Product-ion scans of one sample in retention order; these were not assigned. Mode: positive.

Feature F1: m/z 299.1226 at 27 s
70.065	176
87.044	228
101.060	236
108.081	106
118.086	207
130.086	106
152.070	98
178.050	97
181.097	105
199.107	102
213.087	270
281.115	129
281.148	143
299.124	999

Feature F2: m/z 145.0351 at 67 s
84.960	34
97.008	71
104.009	33
121.966	21
122.019	999
145.035	22

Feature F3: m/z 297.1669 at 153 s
94.133	66
184.079	57
185.015	64
279.065	134
297.166	999

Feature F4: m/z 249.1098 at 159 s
52.026	38
140.911	40
213.043	59
231.054	192
249.110	999

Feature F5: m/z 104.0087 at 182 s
58.066	32
60.987	91
78.997	187
97.008	999
99.003	80

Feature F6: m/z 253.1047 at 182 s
75.895	39
81.070	61
90.997	43
113.086	46
202.228	54
206.153	165
207.158	69
234.148	105
235.152	57
253.105	999

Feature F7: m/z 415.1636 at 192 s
209.048	31
227.059	304
245.070	999
246.073	57
263.080	519
264.084	22
415.164	254

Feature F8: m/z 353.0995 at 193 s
84.081	57
93.127	25
173.093	25
196.097	145
289.190	64
345.052	31
353.100	999

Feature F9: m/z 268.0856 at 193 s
107.049	116
123.044	24
145.065	34
171.033	76
173.060	22
189.043	61
209.048	62
221.096	61
227.059	481
245.070	999
246.073	58
249.091	39
263.080	409
263.107	30

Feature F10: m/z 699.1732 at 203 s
249.044	102
267.054	28
299.095	46
317.106	42
325.075	374
326.076	30
343.085	500
344.090	33
361.096	31
369.065	913
370.065	90
387.075	999
388.078	73
607.492	21

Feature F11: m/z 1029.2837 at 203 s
55.942	47
61.950	43
102.996	55
138.860	56
214.247	64
249.042	93
279.752	70
325.075	336
343.085	413
369.065	999
370.067	98
387.075	947
388.076	92

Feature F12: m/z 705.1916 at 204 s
76.006	39
185.162	51
215.948	43
295.097	57
302.229	43
328.874	42
331.091	100
375.082	999
376.085	118

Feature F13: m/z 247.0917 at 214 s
72.999	60
81.070	72
95.086	102
119.086	82
124.087	148
128.929	67
131.085	67
145.101	83
159.117	176
171.116	72
173.132	70
207.035	81
237.107	121
247.092	999

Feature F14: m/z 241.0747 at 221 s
56.965	60
91.966	22
101.094	20
147.044	39
167.038	37
185.048	207
197.048	59
199.075	35
203.059	213
211.064	96
221.933	26
223.063	179
229.074	27
241.074	999

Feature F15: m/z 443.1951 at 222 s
50.946	29
94.982	43
118.086	46
160.095	68
207.199	48
241.075	235
259.085	999
260.088	104
277.096	597
278.098	72
358.700	40
372.238	48
410.276	44
443.196	332

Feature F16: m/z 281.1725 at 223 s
72.004	67
80.045	55
80.074	63
100.874	74
241.074	177
259.086	450
263.071	216
277.097	93
281.172	999

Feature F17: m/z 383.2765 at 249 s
51.966	7
60.035	7
67.011	9
91.073	9
175.949	8
179.952	10
295.226	9
373.992	10
376.264	11
383.278	999

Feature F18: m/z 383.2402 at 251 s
68.002	17
78.089	19
87.912	21
123.041	31
325.316	19
383.239	999

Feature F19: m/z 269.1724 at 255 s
53.988	67
91.962	66
269.172	999

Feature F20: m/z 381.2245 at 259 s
53.896	22
213.071	21
381.224	999

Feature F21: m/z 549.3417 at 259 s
58.928	51
116.897	46
192.228	55
233.998	59
254.939	66
262.014	58
299.175	477
300.183	999
301.186	149
424.259	103
425.262	69
549.341	279

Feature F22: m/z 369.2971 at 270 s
178.216	71
207.771	72
209.079	137
255.248	68
369.298	999

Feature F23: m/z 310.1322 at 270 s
81.070	41
109.101	34
213.080	98
231.090	97
239.096	82
245.070	47
251.095	87
257.106	49
269.106	500
287.117	998
288.119	79
291.194	34
305.127	999
306.130	87

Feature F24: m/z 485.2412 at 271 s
227.058	88
245.070	111
255.090	82
269.106	141
273.101	999
274.104	73
287.117	401
288.120	38
291.111	289
291.140	49
305.127	386
306.132	31
467.255	37
485.241	306

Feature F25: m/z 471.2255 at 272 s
61.057	26
73.057	27
91.870	34
121.076	33
123.042	30
171.031	33
227.059	138
245.069	111
255.091	108
273.101	999
274.105	45
291.111	293
471.226	182

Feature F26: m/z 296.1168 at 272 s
69.070	29
107.085	39
201.080	27
227.060	174
237.109	39
241.073	42
245.070	224
255.091	43
263.079	63
273.101	999
274.104	56
291.112	370
296.118	37

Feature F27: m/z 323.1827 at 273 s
69.070	47
95.086	44
121.100	48
123.041	34
123.117	43
161.096	35
323.182	999

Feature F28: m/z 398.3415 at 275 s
55.053	25
55.928	29
84.007	31
128.015	31
182.155	37
239.896	35
272.877	36
398.342	999

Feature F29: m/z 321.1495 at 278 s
61.092	7
64.011	9
81.070	14
135.117	9
258.160	82
259.164	23
281.114	7
290.149	361
291.152	28
321.149	999

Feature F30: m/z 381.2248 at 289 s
75.083	94
82.034	96
209.076	83
255.311	76
381.224	999

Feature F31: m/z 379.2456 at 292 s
52.920	57
59.086	53
63.967	56
70.037	61
86.052	58
89.002	68
98.904	61
178.894	69
181.098	70
246.744	65
265.298	72
379.248	999

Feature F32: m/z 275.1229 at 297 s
69.070	38
81.070	44
91.054	43
93.070	62
105.070	73
106.086	29
119.086	65
133.101	70
147.116	84
197.015	30
210.950	31
237.108	39
265.104	43
275.123	999

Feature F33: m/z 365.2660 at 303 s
115.841	35
152.188	37
163.843	31
211.852	34
289.087	41
365.267	999

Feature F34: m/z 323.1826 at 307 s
81.070	82
97.856	65
223.031	75
235.130	84
280.759	77
323.183	999

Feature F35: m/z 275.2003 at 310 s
67.054	118
70.065	141
79.054	117
88.076	234
91.054	142
95.086	145
105.070	129
106.086	201
119.086	326
133.101	165
145.101	142
147.117	257
256.263	157
275.201	999

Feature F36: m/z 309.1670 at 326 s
123.080	58
186.977	57
229.134	49
309.166	999

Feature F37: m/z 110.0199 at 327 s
67.055	54
72.937	40
77.999	101
81.070	37
87.004	999
88.004	28
90.948	23
96.009	100
97.009	23
105.003	21

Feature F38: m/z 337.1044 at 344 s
64.978	87
125.004	61
174.182	64
315.147	124
337.103	999

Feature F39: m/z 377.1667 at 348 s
56.965	285
69.937	63
89.981	55
170.963	358
188.974	218
210.153	68
210.922	60
281.177	126
295.195	385
299.189	774
313.204	168
317.199	153
359.158	135
377.167	999

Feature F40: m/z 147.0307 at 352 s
97.007	34
122.019	55
123.964	101
124.015	999
142.025	115
147.031	38

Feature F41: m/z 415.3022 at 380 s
115.037	394
119.085	132
123.042	36
124.052	30
144.000	37
415.303	999

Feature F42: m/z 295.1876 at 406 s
62.932	56
90.977	164
123.042	216
145.098	65
158.964	65
179.068	75
181.083	104
195.098	160
223.094	73
237.110	373
295.188	999

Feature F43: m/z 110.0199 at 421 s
55.055	24
67.055	57
69.070	23
72.937	41
77.999	110
81.070	37
86.006	23
87.004	999
88.004	107
90.948	28
96.009	113
97.009	42

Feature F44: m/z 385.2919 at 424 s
123.042	56
171.190	42
192.816	43
271.262	40
301.296	40
348.286	116
349.291	60
356.986	39
385.292	999

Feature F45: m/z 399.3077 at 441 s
64.978	105
123.042	65
131.090	73
137.984	73
194.936	65
239.212	66
354.026	66
399.308	999

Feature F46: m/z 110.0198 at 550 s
67.055	52
69.045	46
72.937	39
77.999	85
79.054	26
81.070	34
82.065	28
83.061	41
87.004	999
88.004	44
93.045	39
96.009	82

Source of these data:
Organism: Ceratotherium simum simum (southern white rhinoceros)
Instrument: Q Exactive
Preparation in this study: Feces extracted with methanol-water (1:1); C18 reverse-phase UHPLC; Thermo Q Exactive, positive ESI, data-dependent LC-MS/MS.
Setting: zoo
Health: healthy
Sex: female
Method: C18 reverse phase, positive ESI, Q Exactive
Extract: methanol-water (1:1)
Latitude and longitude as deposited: 32.88 N, 117.23 W
Material: feces
Dataset: SD Zoo - Rhino fecal samples 2019
MassIVE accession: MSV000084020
